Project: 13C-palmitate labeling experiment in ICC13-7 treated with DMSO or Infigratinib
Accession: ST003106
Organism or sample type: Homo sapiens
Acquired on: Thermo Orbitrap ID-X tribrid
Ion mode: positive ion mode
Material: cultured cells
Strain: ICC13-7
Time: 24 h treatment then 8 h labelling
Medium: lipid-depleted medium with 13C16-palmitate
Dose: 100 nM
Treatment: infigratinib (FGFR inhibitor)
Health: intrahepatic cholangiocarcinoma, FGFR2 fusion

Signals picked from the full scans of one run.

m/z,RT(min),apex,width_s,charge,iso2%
403.087,13.83,3.1e3,15,-,-
413.028,13.83,2.8e3,29,3,-
412.142,13.83,2.8e3,35,-,-
421.063,13.83,2.5e3,19,-,-
399.081,13.83,2.4e3,29,-,-
417.162,13.83,1.6e3,30,-,-
420.172,13.83,1.4e3,29,-,-
410.184,13.83,1.1e3,74,-,-
428.249,13.83,1.1e3,60,-,-
424.138,13.91,3.8e4,20,-,-
439.047,13.91,1.9e4,20,-,-
424.055,13.91,1.8e4,20,-,-
421.150,13.91,6.0e3,40,-,-
438.051,13.91,5.6e3,15,-,-
429.011,13.91,5.5e3,25,-,-
438.110,13.91,5.4e3,34,-,-
416.054,13.91,4.0e3,40,-,-
428.109,13.91,3.3e3,25,-,-
428.014,13.91,2.7e3,36,-,-
438.174,13.91,2.4e3,38,-,-
421.131,13.91,2.4e3,25,-,-
416.065,13.91,1.8e3,20,-,-
429.017,13.91,1.8e3,29,-,-
417.044,13.91,1.1e3,25,-,-
401.643,14.00,1.3e4,20,2,-
412.084,14.00,6.2e3,15,1,93
405.086,14.00,3.9e3,31,-,-
414.090,14.00,3.4e3,40,-,-
418.204,14.00,3.3e3,35,-,-
425.071,14.00,2.5e3,31,-,-
400.051,14.00,2.5e3,35,-,-
402.015,14.00,2.5e3,40,-,-
421.057,14.00,2.4e3,20,-,-
406.965,14.00,2.1e3,26,-,-
426.113,14.00,1.5e3,31,-,-
403.021,14.00,1.3e3,40,-,-
400.639,14.08,2.2e4,20,-,-
402.646,14.08,5.2e3,20,2,-
404.189,14.08,3.7e3,25,-,-
400.137,14.08,3.7e3,25,-,-
432.949,14.08,2.6e3,26,-,-
420.153,14.08,2.2e3,59,-,-
403.982,14.08,2.0e3,50,-,-
434.971,14.08,1.7e3,21,-,-
413.266,14.08,1.5e3,40,-,-
416.016,14.08,1.5e3,36,-,-
411.994,14.08,1.0e3,51,-,-
409.988,14.17,7.3e3,36,-,-
403.140,14.17,5.1e3,56,-,-
402.950,14.17,2.7e3,36,-,-
422.161,14.17,2.0e3,59,-,-
410.123,14.17,2.0e3,41,-,-
421.982,14.17,1.9e3,46,-,-
428.947,14.17,1.7e3,21,-,-
430.020,14.17,1.4e3,88,-,-
414.168,14.25,1.6e4,55,-,-
432.013,14.25,1.1e4,36,-,-
422.123,14.25,1.1e4,78,-,-
435.967,14.25,2.9e3,41,1,-
387.124,14.25,2.5e3,55,-,-
409.966,14.25,2.1e3,41,-,-
414.215,14.25,2.0e3,74,-,-
428.070,14.25,2.0e3,21,-,-
408.992,14.25,1.9e3,51,-,-
411.184,14.25,1.7e3,36,-,-
401.764,14.25,1.4e3,41,-,-
406.192,14.25,1.0e3,41,-,-
405.015,14.34,1.1e4,30,-,-
416.961,14.34,2.9e3,56,-,-
417.134,14.34,2.7e3,36,-,-
432.252,14.34,1.4e3,41,-,-
408.970,14.34,1.2e3,51,-,-
427.167,14.34,1.1e3,41,-,-
424.209,14.34,1.1e3,31,-,-
405.019,14.42,7.4e3,26,-,-
430.671,14.42,1.7e3,36,-,-
421.111,14.42,1.5e3,26,-,-
423.033,14.42,1.4e3,21,-,-
405.010,14.51,1.9e6,20,1,2
422.036,14.51,2.4e5,20,1,-
426.991,14.51,3.6e4,20,-,-
406.007,14.51,1.3e4,20,-,-
431.006,14.51,1.0e4,20,-,-
438.118,14.51,7.2e3,25,-,-
406.019,14.51,5.7e3,20,-,-
409.186,14.51,3.6e3,25,-,-
307.033,14.51,3.2e3,20,-,-
274.972,14.51,2.0e3,20,-,-
292.982,14.51,1.3e3,20,-,-
405.162,14.59,2.4e4,25,-,-
405.001,14.59,6.6e3,20,-,-
428.098,14.68,3.5e4,15,-,-
407.169,14.68,3.0e3,30,-,-
422.912,14.68,2.1e3,46,-,-
404.095,14.76,5.1e3,30,-,-
394.158,14.84,2.1e3,76,-,-
